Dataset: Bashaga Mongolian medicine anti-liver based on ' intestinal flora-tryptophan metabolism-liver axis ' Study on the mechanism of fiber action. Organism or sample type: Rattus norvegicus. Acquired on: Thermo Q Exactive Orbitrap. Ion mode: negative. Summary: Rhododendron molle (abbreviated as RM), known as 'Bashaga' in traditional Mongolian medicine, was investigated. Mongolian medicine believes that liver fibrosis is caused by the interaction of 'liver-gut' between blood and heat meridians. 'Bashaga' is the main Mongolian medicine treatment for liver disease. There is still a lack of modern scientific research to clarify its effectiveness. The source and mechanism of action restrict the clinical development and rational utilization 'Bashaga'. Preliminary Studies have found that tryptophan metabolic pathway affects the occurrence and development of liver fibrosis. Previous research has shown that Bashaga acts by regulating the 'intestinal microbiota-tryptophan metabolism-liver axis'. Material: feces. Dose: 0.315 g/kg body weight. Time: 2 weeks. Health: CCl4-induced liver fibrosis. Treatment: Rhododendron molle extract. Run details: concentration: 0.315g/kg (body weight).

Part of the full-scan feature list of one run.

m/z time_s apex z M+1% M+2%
413.254 227 2.3e5 - - -
467.195 227 2.2e5 - - -
599.176 227 2.2e5 - - -
417.213 227 2.1e5 - - -
511.291 227 2.1e5 - - -
453.215 227 2.1e5 - - -
427.142 227 2.0e5 - - -
603.283 227 1.7e5 - - -
585.273 227 1.6e5 - - -
377.162 227 1.3e5 - - -
385.223 229 6.4e5 - - -
497.312 229 6.4e5 1 38 -
351.112 229 5.2e5 - - -
409.223 229 4.6e5 - - -
337.132 229 4.4e5 - - -
425.302 229 4.1e5 - - -
269.139 229 4.0e5 - - -
379.296 229 4.0e5 - - -
619.277 229 3.6e5 - - -
541.338 229 3.5e5 - - -
435.205 229 3.5e5 - - -
559.258 229 3.4e5 - - -
381.158 229 3.4e5 - - -
297.170 229 3.4e5 - - -
327.181 229 3.2e5 - - -
447.168 229 3.2e5 - - -
437.221 229 3.1e5 - - -
499.200 229 2.7e5 - - -
353.197 229 2.5e5 - - -
643.334 229 2.5e5 - - -
401.163 229 2.4e5 - - -
555.317 229 2.4e5 - - -
445.153 229 2.4e5 - - -
261.113 229 2.3e5 - - -
483.260 229 2.3e5 - - -
515.231 229 2.2e5 - - -
569.333 229 2.1e5 - - -
527.230 229 1.9e5 - - -
419.184 229 1.8e5 - - -
589.304 229 1.8e5 - - -
403.179 229 1.8e5 - - -
589.268 229 1.7e5 - - -
397.223 229 1.7e5 - - -
615.283 229 1.6e5 - - -
417.249 229 1.4e5 - - -
331.085 229 1.4e5 - - -
236.072 229 1.3e5 - - -
401.218 231 5.9e5 - - -
411.238 231 5.8e5 - - -
631.239 231 5.3e5 - - -
483.205 231 5.2e5 1 29 -
409.259 231 5.0e5 - - -
337.166 231 4.9e5 - - -
489.252 231 4.9e5 - - -
527.268 231 4.9e5 - - -
299.186 231 4.7e5 - - -
391.103 231 4.1e5 - - -
315.181 231 4.0e5 - - -
537.307 231 4.0e5 - - -
557.278 231 3.3e5 - - -
523.291 231 3.1e5 - - -
417.195 231 3.1e5 - - -
317.150 231 2.9e5 - - -
499.328 231 2.8e5 - - -
437.302 231 2.8e5 - - -
583.258 231 2.5e5 - - -
355.176 231 2.5e5 - - -
163.039 231 2.4e5 - - -
617.299 231 2.4e5 - - -
603.320 231 2.3e5 - - -
553.247 231 2.2e5 - - -
613.192 231 2.2e5 - - -
587.252 231 2.2e5 - - -
529.247 231 2.1e5 - - -
561.273 231 2.0e5 - - -
343.176 231 2.0e5 - - -
553.302 231 1.8e5 - - -
540.325 231 1.8e5 - - -
533.276 231 1.7e5 - - -
397.186 231 1.5e5 - - -
275.186 233 6.4e5 - - -
525.307 233 6.1e5 - - -
493.300 233 6.0e5 - - -
483.308 233 4.9e5 - - -
279.123 233 4.8e5 - - -
420.214 233 4.6e5 - - -
387.185 233 4.0e5 - - -
411.106 233 3.6e5 - - -
557.242 233 3.3e5 - - -
575.288 233 3.1e5 - - -
237.076 233 3.1e5 - - -
465.248 233 3.1e5 - - -
373.187 233 3.1e5 - - -
425.185 233 3.0e5 - - -
279.091 233 2.9e5 - - -
378.119 233 2.5e5 - - -
573.273 233 2.5e5 - - -
555.353 233 2.5e5 - - -
547.293 233 2.4e5 - - -
399.202 233 2.4e5 - - -
544.313 233 2.3e5 - - -
452.250 233 2.2e5 - - -
369.192 233 2.1e5 - - -
321.137 233 1.9e5 - - -
329.197 233 1.9e5 - - -
429.195 233 1.9e5 - - -
485.275 233 1.6e5 - - -
508.299 233 1.6e5 - - -
565.338 233 1.5e5 - - -
388.152 233 1.4e5 - - -
303.217 235 4.9e5 - - -
651.291 235 4.8e5 1 36 -
392.182 235 4.0e5 - - -
267.160 235 3.2e5 - - -
567.353 235 3.1e5 - - -
827.312 235 3.0e5 - - -
629.223 235 2.8e5 - - -
607.265 235 2.7e5 - - -
395.208 235 2.6e5 - - -
498.282 235 2.4e5 - - -
450.235 235 1.8e5 - - -
503.266 235 1.5e5 - - -
581.242 235 1.5e5 - - -
253.144 235 1.4e5 - - -
637.275 238 6.4e5 - - -
447.129 238 6.3e5 - - -
359.114 238 6.0e5 - - -
407.135 238 5.6e5 - - -
581.166 238 5.3e5 - - -
235.064 238 5.3e5 - - -
395.244 238 3.8e5 - - -
515.313 238 3.8e5 - - -
265.144 238 3.2e5 - - -
541.247 238 2.7e5 - - -
505.281 238 2.5e5 - - -
539.192 238 2.0e5 - - -
587.289 238 1.9e5 - - -
535.292 238 1.8e5 - - -
433.244 238 1.8e5 - - -
335.153 238 1.7e5 - - -
521.275 238 1.6e5 - - -
443.312 240 5.3e5 - - -
521.312 240 5.3e5 - - -
439.283 240 5.0e5 - - -
430.226 240 4.6e5 1 47 -
376.103 240 4.6e5 - - -
605.298 240 4.3e5 - - -
507.296 240 4.3e5 - - -
369.228 240 4.1e5 - - -
689.286 240 4.0e5 - - -
555.264 240 3.8e5 - - -
545.279 240 3.6e5 - - -
550.222 240 3.4e5 1 45 -
155.107 240 3.4e5 - - -
393.228 240 3.3e5 - - -
447.205 240 3.2e5 - - -
601.304 240 3.0e5 - - -
457.190 240 2.7e5 - - -
519.296 240 2.7e5 - - -
599.288 240 2.4e5 - - -
379.143 240 2.3e5 - - -
385.169 240 2.2e5 - - -
455.174 240 2.0e5 - - -
371.207 240 2.0e5 - - -
553.374 240 1.9e5 - - -
325.165 240 1.7e5 - - -
228.074 240 1.6e5 - - -
429.250 240 1.6e5 - - -
365.163 240 1.4e5 - - -
367.176 240 1.4e5 - - -
509.312 242 6.4e5 1 36 -
227.092 242 6.2e5 - - -
419.244 242 5.9e5 1 29 -
539.322 242 5.6e5 - - -
555.224 242 5.4e5 1 47 -
549.307 242 4.9e5 - - -
301.202 242 4.6e5 - - -
343.120 242 4.3e5 - - -
445.189 242 4.0e5 - - -
525.343 242 3.6e5 1 33 -
661.249 242 3.3e5 - - -
451.200 242 3.0e5 - - -
363.238 242 2.3e5 - - -
484.255 242 2.3e5 - - -
373.132 242 2.0e5 - - -
513.215 242 1.9e5 - - -
459.206 242 1.8e5 - - -
542.297 242 1.5e5 - - -
459.241 244 6.4e5 - - -
144.044 244 6.1e5 - - -
615.245 244 5.0e5 - - -
353.233 244 4.8e5 - - -
393.264 244 4.2e5 - - -
309.134 244 4.1e5 - - -
597.197 244 3.7e5 - - -
635.261 244 3.2e5 - - -
425.254 244 2.0e5 - - -
368.216 244 1.8e5 - - -
415.233 244 1.5e5 - - -
447.275 244 1.4e5 - - -
